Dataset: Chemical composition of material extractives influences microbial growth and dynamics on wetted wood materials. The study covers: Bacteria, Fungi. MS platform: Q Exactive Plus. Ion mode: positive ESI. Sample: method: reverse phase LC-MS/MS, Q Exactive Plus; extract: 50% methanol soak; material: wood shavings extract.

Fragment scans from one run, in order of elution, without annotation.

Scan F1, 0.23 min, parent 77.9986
pic 63.9978 intensité 100 / pic 61.0107 intensité 35 / pic 56.9648 intensité 30 / pic 65.8145 intensité 7 / pic 72.2096 intensité 6 / pic 57.4114 intensité 5

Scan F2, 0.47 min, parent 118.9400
pic 91.0541 intensité 100 / pic 72.9371 intensité 65 / pic 56.9425 intensité 39 / pic 113.9636 intensité 39 / pic 115.9639 intensité 27 / pic 90.9475 intensité 26 / pic 118.9426 intensité 14 / pic 74.9528 intensité 13 / pic 88.0042 intensité 13 / pic 102.0128 intensité 12 / pic 56.9649 intensité 11

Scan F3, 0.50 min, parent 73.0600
pic 55.0544 intensité 100 / pic 61.4613 intensité 49 / pic 52.0607 intensité 45 / pic 56.0495 intensité 44 / pic 55.3208 intensité 41

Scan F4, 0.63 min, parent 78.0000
pic 63.9979 intensité 100 / pic 56.9648 intensité 64 / pic 61.0106 intensité 50 / pic 57.8500 intensité 12 / pic 73.1932 intensité 12 / pic 64.1989 intensité 11 / pic 66.4737 intensité 11 / pic 64.9376 intensité 9

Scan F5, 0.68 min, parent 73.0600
pic 55.0545 intensité 100 / pic 62.1386 intensité 80 / pic 71.1182 intensité 71

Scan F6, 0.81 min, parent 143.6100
pic 84.9596 intensité 100 / pic 97.1014 intensité 6 / pic 75.8748 intensité 5 / pic 79.8762 intensité 5 / pic 102.0132 intensité 5 / pic 81.9969 intensité 4 / pic 93.9860 intensité 4 / pic 116.9515 intensité 4

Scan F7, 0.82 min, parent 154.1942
pic 113.9635 intensité 100 / pic 72.9370 intensité 41 / pic 115.1541 intensité 35 / pic 118.8402 intensité 5 / pic 104.0315 intensité 4

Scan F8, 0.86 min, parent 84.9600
pic 56.9650 intensité 100 / pic 84.9595 intensité 91 / pic 71.9516 intensité 10 / pic 52.0819 intensité 6

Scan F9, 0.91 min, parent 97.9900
pic 72.9370 intensité 100 / pic 56.9650 intensité 79 / pic 77.9986 intensité 39 / pic 87.0039 intensité 35 / pic 90.9476 intensité 33 / pic 82.9964 intensité 11 / pic 68.9935 intensité 9 / pic 70.9416 intensité 6 / pic 81.0695 intensité 5 / pic 61.0073 intensité 5

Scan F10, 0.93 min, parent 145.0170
pic 88.9525 intensité 100 / pic 128.9507 intensité 60 / pic 72.9371 intensité 57 / pic 110.0087 intensité 29 / pic 84.9596 intensité 28 / pic 105.9537 intensité 27 / pic 88.9321 intensité 24 / pic 86.9557 intensité 15 / pic 129.9590 intensité 11 / pic 70.9580 intensité 11 / pic 113.9637 intensité 10 / pic 112.0061 intensité 10 / pic 124.0148 intensité 9 / pic 96.9609 intensité 9

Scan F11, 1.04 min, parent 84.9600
pic 56.9650 intensité 100 / pic 84.9596 intensité 90 / pic 71.9518 intensité 10

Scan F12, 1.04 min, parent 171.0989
pic 84.9596 intensité 100 / pic 88.9524 intensité 73 / pic 130.9662 intensité 52 / pic 171.0991 intensité 38 / pic 109.9583 intensité 8 / pic 71.9518 intensité 8 / pic 72.9369 intensité 8 / pic 89.9397 intensité 7 / pic 86.9083 intensité 7 / pic 128.9505 intensité 7 / pic 129.9585 intensité 6 / pic 125.9864 intensité 6 / pic 112.0059 intensité 6

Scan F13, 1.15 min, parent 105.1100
pic 60.0809 intensité 100 / pic 105.1102 intensité 90 / pic 61.0843 intensité 9 / pic 58.0653 intensité 9 / pic 88.0754 intensité 4

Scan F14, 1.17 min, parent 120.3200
pic 84.9596 intensité 100 / pic 58.0654 intensité 10 / pic 76.0349 intensité 8

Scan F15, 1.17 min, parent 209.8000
pic 124.9224 intensité 100 / pic 122.9243 intensité 27 / pic 157.7902 intensité 11 / pic 101.9975 intensité 9 / pic 118.2593 intensité 9 / pic 80.5805 intensité 9 / pic 65.4096 intensité 7 / pic 62.5619 intensité 7 / pic 68.4362 intensité 6 / pic 50.7297 intensité 4

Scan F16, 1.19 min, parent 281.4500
pic 263.0183 intensité 100 / pic 222.7612 intensité 85 / pic 236.2667 intensité 84 / pic 275.9085 intensité 83 / pic 267.2132 intensité 81 / pic 254.9221 intensité 73 / pic 232.7776 intensité 47

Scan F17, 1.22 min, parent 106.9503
pic 88.0757 intensité 100 / pic 60.0446 intensité 55 / pic 70.0652 intensité 26 / pic 79.0543 intensité 25

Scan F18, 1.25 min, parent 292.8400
pic 122.9245 intensité 100 / pic 124.9225 intensité 82 / pic 285.1981 intensité 13

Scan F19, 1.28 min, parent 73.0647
pic 73.0646 intensité 100 / pic 55.0544 intensité 60

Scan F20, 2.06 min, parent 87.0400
pic 87.0440 intensité 100 / pic 70.0648 intensité 24 / pic 59.0491 intensité 4 / pic 79.0260 intensité 3 / pic 69.0330 intensité 3

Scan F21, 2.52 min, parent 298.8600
pic 137.0231 intensité 100 / pic 135.4805 intensité 37 / pic 133.9589 intensité 28 / pic 138.5923 intensité 22 / pic 140.1942 intensité 10

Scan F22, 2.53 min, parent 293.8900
pic 157.0486 intensité 100 / pic 263.0280 intensité 56 / pic 285.0214 intensité 48 / pic 251.0270 intensité 37 / pic 275.9103 intensité 36 / pic 239.8293 intensité 34 / pic 289.7615 intensité 33 / pic 222.7708 intensité 31

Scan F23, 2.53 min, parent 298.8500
pic 137.0232 intensité 100 / pic 133.9597 intensité 13 / pic 289.7567 intensité 13 / pic 282.7143 intensité 12

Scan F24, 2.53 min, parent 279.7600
pic 149.0231 intensité 100 / pic 150.0265 intensité 9 / pic 57.0699 intensité 8 / pic 143.8619 intensité 7 / pic 129.8912 intensité 5 / pic 150.8156 intensité 5 / pic 138.9603 intensité 5

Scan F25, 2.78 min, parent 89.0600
pic 56.9650 intensité 100 / pic 61.0285 intensité 100 / pic 72.0443 intensité 86 / pic 70.0652 intensité 66 / pic 72.0807 intensité 38 / pic 89.0598 intensité 22

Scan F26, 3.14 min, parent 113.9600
pic 79.0541 intensité 100 / pic 69.0697 intensité 85 / pic 96.0805 intensité 79 / pic 72.9369 intensité 76 / pic 104.1441 intensité 66 / pic 100.1331 intensité 58 / pic 103.1170 intensité 56 / pic 97.0645 intensité 53 / pic 67.0541 intensité 49 / pic 101.1155 intensité 41 / pic 102.1059 intensité 29

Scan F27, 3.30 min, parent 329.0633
pic 98.9839 intensité 100 / pic 91.0540 intensité 14 / pic 149.0227 intensité 10 / pic 75.0259 intensité 9 / pic 280.2722 intensité 6 / pic 85.0103 intensité 5

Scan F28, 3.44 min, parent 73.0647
pic 73.0647 intensité 100 / pic 55.0543 intensité 20

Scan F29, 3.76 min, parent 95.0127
pic 95.0126 intensité 100 / pic 67.0541 intensité 30

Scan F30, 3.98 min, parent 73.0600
pic 55.0544 intensité 100 / pic 66.7169 intensité 38 / pic 58.1016 intensité 37 / pic 54.4894 intensité 34
